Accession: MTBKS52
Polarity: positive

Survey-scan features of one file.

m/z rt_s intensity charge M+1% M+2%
186.987 877 4.7e1 - - -
576.546 877 3.6e1 - - -
660.656 877 2.9e1 - - -
337.283 877 2.5e1 - - -
617.548 877 1.2e1 - - -
524.522 878 4.5e1 - - -
113.020 878 4.3e1 - - -
526.528 878 3.0e1 - - -
137.967 878 2.4e1 - - -
141.956 878 2.2e1 - - -
531.448 878 1.9e1 - - -
522.505 878 5.0e1 - - -
355.289 878 2.2e1 - - -
142.987 878 2.0e1 - - -
576.569 879 3.4e1 - - -
690.713 879 1.3e1 - - -
137.983 879 1.1e1 - - -
354.947 879 8.1e0 - - -
141.004 879 5.6e1 - - -
100.014 879 2.4e1 - - -
577.551 879 1.9e1 - - -
578.584 880 4.9e1 - - -
145.955 880 2.3e1 - - -
185.995 880 7.1e0 - - -
113.015 881 4.3e1 - - -
505.269 881 2.6e1 - - -
388.136 881 2.0e1 - - -
224.999 881 1.6e1 - - -
138.993 881 1.2e1 - - -
640.322 881 1.0e1 - - -
182.969 881 9.1e1 - - -
101.507 881 1.3e1 - - -
602.578 882 2.7e1 - - -
498.499 882 2.6e1 - - -
652.654 882 1.6e1 - - -
111.966 882 6.1e0 - - -
143.966 882 8.3e1 - - -
548.533 882 5.1e1 1 42 -
550.541 882 4.9e1 - - -
622.636 882 3.6e1 - - -
154.975 882 2.4e1 - - -
442.444 882 2.3e1 - - -
146.990 882 1.0e1 - - -
592.592 883 5.0e1 - - -
646.622 883 2.8e1 - - -
678.716 883 2.5e1 - - -
590.564 883 4.4e1 - - -
604.587 883 4.1e1 - - -
478.445 884 3.7e1 - - -
614.548 884 2.6e1 - - -
550.533 884 5.1e1 - - -
101.010 884 1.1e1 - - -
524.514 885 5.4e1 - - -
506.477 885 5.1e1 - - -
526.547 885 3.2e1 - - -
626.570 885 1.8e1 - - -
594.591 885 4.8e1 - - -
560.529 885 4.4e1 - - -
101.072 885 3.2e1 - - -
455.457 885 1.6e1 - - -
141.986 886 7.3e1 - - -
622.624 886 4.3e1 - - -
452.421 886 1.7e1 - - -
606.606 886 5.4e1 - - -
113.962 886 1.2e1 - - -
522.505 887 7.7e1 - - -
620.624 887 4.6e1 - - -
454.433 887 3.8e1 - - -
142.999 887 2.7e1 - - -
183.968 887 2.0e1 - - -
494.481 887 6.7e1 - - -
510.495 888 6.5e1 - - -
564.552 888 4.9e1 - - -
586.538 888 3.1e1 - - -
548.526 888 6.1e1 - - -
100.011 888 2.8e1 - - -
101.074 889 4.1e1 - - -
873.531 889 4.1e1 - - -
504.455 889 3.9e1 - - -
539.541 889 2.8e1 - - -
455.248 889 7.1e0 - - -
581.597 890 2.5e1 - - -
698.682 890 1.2e1 - - -
243.894 890 6.8e1 - - -
506.468 890 5.1e1 - - -
532.502 890 4.9e1 - - -
466.435 890 3.1e1 - - -
531.508 890 1.4e1 - - -
600.395 891 1.0e1 - - -
481.465 891 2.2e1 - - -
591.596 892 3.0e1 - - -
674.666 892 2.5e1 - - -
128.952 892 1.3e1 - - -
546.500 892 5.2e1 - - -
482.478 892 5.1e1 - - -
501.379 892 4.0e1 - - -
572.533 892 2.8e1 - - -
493.462 892 1.9e1 - - -
245.890 893 3.6e1 - - -
604.584 894 6.3e1 - - -
624.635 894 4.4e1 - - -
556.563 894 3.0e1 - - -
546.514 895 5.8e1 - - -
602.574 895 5.4e1 - - -
548.522 895 8.8e1 - - -
678.694 895 2.6e1 - - -
687.668 895 1.8e1 - - -
468.463 896 4.9e1 - - -
525.535 896 3.6e1 - - -
452.418 896 3.0e1 - - -
224.993 896 1.6e1 - - -
536.529 897 9.6e1 - - -
186.989 897 5.2e1 - - -
137.964 897 3.6e1 - - -
664.676 897 2.9e1 - - -
485.466 897 1.3e1 - - -
568.588 897 4.7e1 - - -
110.021 897 3.5e1 - - -
284.917 897 3.1e1 - - -
639.664 897 2.0e1 - - -
223.996 898 8.6e1 - - -
137.971 898 2.7e1 - - -
574.537 898 5.9e1 - - -
521.497 898 3.2e1 - - -
628.574 898 3.0e1 - - -
631.604 898 2.4e1 - - -
702.691 898 2.3e1 - - -
554.561 899 6.0e1 - - -
354.337 899 4.8e1 - - -
616.594 899 4.8e1 - - -
547.497 899 2.8e1 - - -
645.613 899 2.3e1 - - -
440.441 899 2.3e1 - - -
335.186 899 2.2e1 - - -
587.554 899 2.1e1 - - -
522.507 899 1.0e2 - - -
534.509 899 9.4e1 - - -
636.648 899 5.2e1 - - -
165.993 899 4.8e1 - - -
340.186 899 3.4e1 - - -
531.472 899 2.3e1 - - -
699.667 899 1.2e1 - - -
548.523 900 8.5e1 - - -
339.173 900 7.7e1 - - -
552.548 900 7.0e1 - - -
673.662 900 2.1e1 - - -
524.534 900 9.0e1 - - -
540.546 900 6.0e1 - - -
592.588 901 8.6e1 - - -
635.632 901 3.3e1 - - -
101.964 901 1.5e1 - - -
558.514 901 3.9e1 - - -
101.510 901 3.1e1 - - -
550.544 902 9.5e1 - - -
617.583 902 2.9e1 - - -
501.366 902 2.4e1 - - -
186.985 902 7.1e1 - - -
492.458 902 5.2e1 - - -
660.632 902 4.2e1 - - -
530.481 902 4.2e1 - - -
525.519 902 3.7e1 - - -
594.602 903 9.6e1 - - -
646.637 903 4.2e1 - - -
527.537 903 3.4e1 - - -
605.604 903 2.7e1 - - -
705.699 903 1.2e1 - - -
142.995 903 4.8e1 - - -
245.889 903 3.5e1 - - -
101.012 903 3.3e1 - - -
663.649 903 2.6e1 - - -
546.501 904 6.2e1 - - -
582.614 904 5.3e1 - - -
470.477 904 4.1e1 - - -
686.648 904 3.4e1 - - -
117.963 904 2.5e1 - - -
704.716 904 2.3e1 - - -
562.542 904 8.5e1 - - -
145.962 904 5.9e1 - - -
509.493 904 4.1e1 - - -
154.974 904 2.2e1 - - -
136.022 904 1.3e1 - - -
534.504 905 1.0e2 - - -
560.522 905 7.7e1 - - -
636.655 905 7.2e1 - - -
511.513 905 3.5e1 - - -
519.469 905 2.1e1 - - -
630.597 905 4.8e1 - - -
313.913 905 3.6e1 - - -
490.454 905 3.2e1 - - -
137.965 905 2.9e1 - - -
158.968 905 1.6e1 - - -
308.304 906 1.1e2 - - -
636.630 906 5.3e1 - - -
468.450 906 4.3e1 - - -
241.891 906 2.3e1 - - -
147.956 906 1.6e1 - - -
144.987 907 6.2e1 - - -
564.554 907 9.3e1 - - -
592.593 907 8.9e1 - - -
535.507 907 5.6e1 - - -
